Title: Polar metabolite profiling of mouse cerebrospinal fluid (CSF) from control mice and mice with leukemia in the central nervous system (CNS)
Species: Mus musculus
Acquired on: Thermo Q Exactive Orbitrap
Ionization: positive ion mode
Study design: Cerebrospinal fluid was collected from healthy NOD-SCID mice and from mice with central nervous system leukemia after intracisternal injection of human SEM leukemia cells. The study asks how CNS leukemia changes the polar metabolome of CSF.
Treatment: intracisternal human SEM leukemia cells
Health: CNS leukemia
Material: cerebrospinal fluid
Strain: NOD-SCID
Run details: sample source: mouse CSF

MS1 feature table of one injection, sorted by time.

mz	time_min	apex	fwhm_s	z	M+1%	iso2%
106.045	17.35	3.1e5	22	-	-	-
90.976	17.35	2.1e5	11	-	-	-
813.773	17.38	2.0e6	24	-	-	-
398.884	17.38	1.4e6	33	-	-	-
634.818	17.38	1.3e6	25	-	-	-
897.756	17.38	1.1e6	22	-	-	-
645.809	17.38	1.0e6	27	-	-	-
939.747	17.38	8.9e5	10	-	-	-
207.074	17.38	5.9e5	22	-	-	-
773.755	17.38	5.7e5	24	-	-	-
700.765	17.38	5.7e5	29	-	-	-
678.783	17.38	5.5e5	17	-	-	-
803.284	17.38	5.4e5	22	-	-	-
795.737	17.38	4.2e5	27	-	-	-
930.727	17.38	4.0e5	16	-	-	-
209.942	17.38	3.7e5	24	-	-	-
697.820	17.38	3.6e5	22	-	-	-
235.013	17.38	3.4e5	43	-	-	-
70.315	17.38	3.1e5	35	-	-	-
77.642	17.38	3.1e5	13	-	-	-
70.316	17.38	3.0e5	33	-	-	-
719.802	17.38	2.9e5	8	-	-	-
122.117	17.38	2.8e5	33	-	-	-
98.308	17.38	2.0e5	27	-	-	-
811.801	17.41	2.9e6	27	1	25	-
842.800	17.41	1.7e6	25	-	-	-
758.818	17.41	1.4e6	29	-	-	-
541.818	17.41	1.4e6	25	-	-	-
655.831	17.41	1.3e6	32	-	-	-
509.849	17.41	1.1e6	32	-	-	-
274.894	17.41	1.1e6	41	-	-	-
549.868	17.41	1.1e6	32	1	48	-
166.045	17.41	9.9e5	21	-	-	-
805.759	17.41	7.3e5	30	-	-	-
678.770	17.41	7.2e5	22	-	-	-
499.827	17.41	6.2e5	27	-	-	-
700.796	17.41	5.9e5	22	-	-	-
122.076	17.41	5.9e5	13	-	-	-
814.274	17.41	4.1e5	30	-	-	-
761.292	17.41	4.1e5	11	-	-	-
616.813	17.41	4.0e5	30	-	-	-
730.293	17.41	3.9e5	14	-	-	-
448.862	17.41	3.6e5	24	-	-	-
613.337	17.41	3.3e5	13	-	-	-
70.754	17.41	3.1e5	33	-	-	-
887.767	17.41	3.0e5	17	-	-	-
316.906	17.41	3.0e5	27	-	-	-
559.854	17.41	2.7e5	11	-	-	-
128.915	17.43	1.5e6	33	-	-	-
554.812	17.43	9.0e5	30	-	-	-
274.925	17.43	8.1e5	19	-	-	-
625.800	17.43	5.3e5	10	-	-	-
827.740	17.43	4.2e5	32	-	-	-
856.265	17.43	3.7e5	25	-	-	-
221.110	17.43	3.6e5	24	-	-	-
234.820	17.43	3.0e5	32	-	-	-
624.329	17.43	2.2e5	21	-	-	-
236.921	17.46	2.4e6	41	-	-	-
488.868	17.46	5.5e5	35	-	-	-
572.803	17.46	5.3e5	29	-	-	-
128.933	17.46	4.1e5	35	-	-	-
918.766	17.46	3.5e5	25	-	-	-
422.870	17.46	3.2e5	24	-	-	-
77.643	17.46	2.9e5	11	-	-	-
463.871	17.46	2.7e5	13	-	-	-
134.081	17.48	2.1e6	29	-	-	-
128.993	17.48	1.4e6	21	-	-	-
531.831	17.48	9.5e5	29	-	-	-
699.795	17.48	8.9e5	29	-	-	-
519.837	17.48	7.0e5	29	-	-	-
128.963	17.48	6.6e5	41	-	-	-
381.903	17.48	5.7e5	11	-	-	-
317.915	17.48	5.7e5	41	-	-	-
844.724	17.48	4.5e5	35	-	-	-
673.805	17.48	4.1e5	17	-	-	-
234.822	17.48	3.3e5	29	-	-	-
684.797	17.48	3.2e5	17	-	-	-
382.904	17.48	3.2e5	14	-	-	-
294.873	17.48	3.0e5	17	-	-	-
642.805	17.48	2.6e5	11	-	-	-
113.071	17.51	1.0e6	87	-	-	-
170.950	17.51	8.0e5	40	-	-	-
122.076	17.51	6.2e5	14	-	-	-
872.769	17.51	5.4e5	17	-	-	-
128.968	17.51	5.0e5	33	-	-	-
693.815	17.51	3.7e5	17	-	-	-
746.796	17.51	3.6e5	14	-	-	-
128.937	17.51	3.5e5	32	-	-	-
622.796	17.51	3.4e5	13	-	-	-
359.895	17.51	3.0e5	11	-	-	-
802.815	17.51	3.0e5	38	-	-	-
799.779	17.54	5.2e5	16	-	-	-
883.760	17.54	4.6e5	8	-	-	-
608.801	17.56	1.3e6	21	-	-	-
780.710	17.56	5.6e5	19	-	-	-
830.779	17.56	5.4e5	17	-	-	-
861.778	17.56	5.0e5	8	-	-	-
662.815	17.56	4.8e5	5	-	-	-
735.805	17.56	4.7e5	19	-	-	-
903.769	17.56	4.4e5	11	-	-	-
253.931	17.56	4.2e5	29	-	-	-
768.778	17.56	3.9e5	19	-	-	-
704.805	17.56	3.1e5	17	-	-	-
462.924	17.56	2.8e5	21	-	-	-
819.788	17.59	6.0e5	17	-	-	-
788.787	17.59	6.0e5	14	-	-	-
715.797	17.59	3.5e5	13	-	-	-
664.790	17.59	3.0e5	22	-	-	-
737.779	17.59	2.8e5	16	-	-	-
128.973	17.59	2.2e5	21	-	-	-
215.102	17.59	2.2e5	11	-	-	-
674.746	17.62	1.0e6	21	-	-	-
820.730	17.62	5.7e5	16	-	-	-
291.887	17.62	4.2e5	22	-	-	-
714.737	17.62	3.9e5	17	-	-	-
914.760	17.62	3.4e5	11	-	-	-
464.818	17.62	3.1e5	17	-	-	-
397.851	17.62	2.8e5	16	-	-	-
841.770	17.64	4.8e5	13	-	-	-
900.766	17.64	4.6e5	19	-	-	-
123.078	17.64	3.6e5	61	-	-	-
810.768	17.64	3.3e5	19	-	-	-
420.853	17.64	2.3e5	13	-	-	-
292.907	17.64	2.1e5	35	-	-	-
502.812	17.67	2.4e6	21	-	-	-
440.837	17.67	2.3e6	22	-	-	-
524.820	17.67	1.5e6	19	-	-	-
586.820	17.67	1.4e6	17	-	-	-
608.775	17.67	1.3e6	19	-	-	-
564.838	17.67	1.3e6	22	-	-	-
630.783	17.67	1.1e6	16	-	-	-
542.856	17.67	1.1e6	17	-	-	-
670.802	17.67	1.1e6	21	-	-	-
268.902	17.67	1.0e6	24	-	-	-
754.783	17.67	8.8e5	16	-	-	-
732.802	17.67	8.5e5	21	-	-	-
714.765	17.67	8.4e5	17	-	-	-
436.840	17.67	8.2e5	21	-	-	-
652.766	17.67	8.1e5	19	-	-	-
838.765	17.67	6.8e5	17	-	-	-
736.748	17.67	6.6e5	19	-	-	-
228.909	17.67	6.3e5	22	-	-	-
122.086	17.67	5.5e5	35	-	-	-
710.819	17.67	5.3e5	21	-	-	-
922.748	17.67	4.8e5	17	-	-	-
776.765	17.67	4.2e5	22	-	-	-
336.871	17.67	4.2e5	18	-	-	-
944.730	17.67	3.9e5	10	-	-	-
777.796	17.67	3.7e5	19	-	-	-
842.709	17.67	3.6e5	19	-	-	-
860.748	17.67	3.5e5	13	-	-	-
128.940	17.67	3.0e5	11	-	-	-
794.801	17.67	2.6e5	16	-	-	-
814.720	17.67	2.2e5	13	-	-	-
254.932	17.67	2.1e5	13	-	-	-
78.956	17.70	2.9e6	11	-	-	-
568.783	17.70	2.3e6	19	1	10	-
480.856	17.70	1.5e6	19	-	-	-
692.782	17.70	1.1e6	19	-	-	-
546.802	17.70	1.1e6	21	-	-	-
330.876	17.70	1.0e6	21	-	-	-
816.784	17.70	6.7e5	21	-	-	-
518.786	17.70	3.1e5	19	-	-	-
624.749	17.70	2.1e5	16	-	-	-
648.819	17.72	1.1e6	19	-	-	-
122.076	17.72	5.8e5	8	-	-	-
186.918	17.72	5.0e5	24	-	-	-
144.921	17.72	3.8e5	14	-	-	-
626.837	17.72	3.4e5	21	-	-	-
80.954	17.72	3.1e5	21	-	-	-
686.775	17.72	2.3e5	11	-	-	-
602.793	17.72	2.3e5	11	-	-	-
624.774	17.72	2.3e5	11	-	-	-
418.855	17.75	2.6e6	21	-	-	-
224.912	17.75	1.8e6	22	-	-	-
502.838	17.75	1.6e6	22	-	-	-
312.891	17.75	1.4e6	21	-	-	-
396.873	17.75	1.1e6	21	-	-	-
372.829	17.75	8.5e5	21	-	-	-
478.793	17.75	5.9e5	19	-	-	-
798.747	17.75	5.3e5	21	-	-	-
350.847	17.75	5.1e5	22	-	-	-
374.866	17.75	3.3e5	16	-	-	-
518.811	17.75	2.7e5	16	-	-	-
144.932	17.75	2.6e5	8	-	-	-
580.811	17.75	2.6e5	10	-	-	-
128.966	17.75	2.2e5	13	-	-	-
668.739	17.75	2.1e5	10	-	-	-
540.793	17.75	2.1e5	14	-	-	-
562.775	17.75	2.1e5	10	-	-	-
292.882	17.78	8.5e5	18	-	-	-
412.821	17.78	7.3e5	21	-	-	-
164.092	17.78	5.2e5	67	-	-	-
584.757	17.78	3.6e5	18	-	-	-
228.006	17.78	3.4e5	14	-	-	-
226.936	17.78	2.2e5	24	-	-	-
194.115	17.78	2.0e5	14	-	-	-
266.865	17.80	1.8e6	21	-	-	-
306.857	17.80	1.4e6	19	-	-	-
434.829	17.80	3.3e5	19	-	-	-
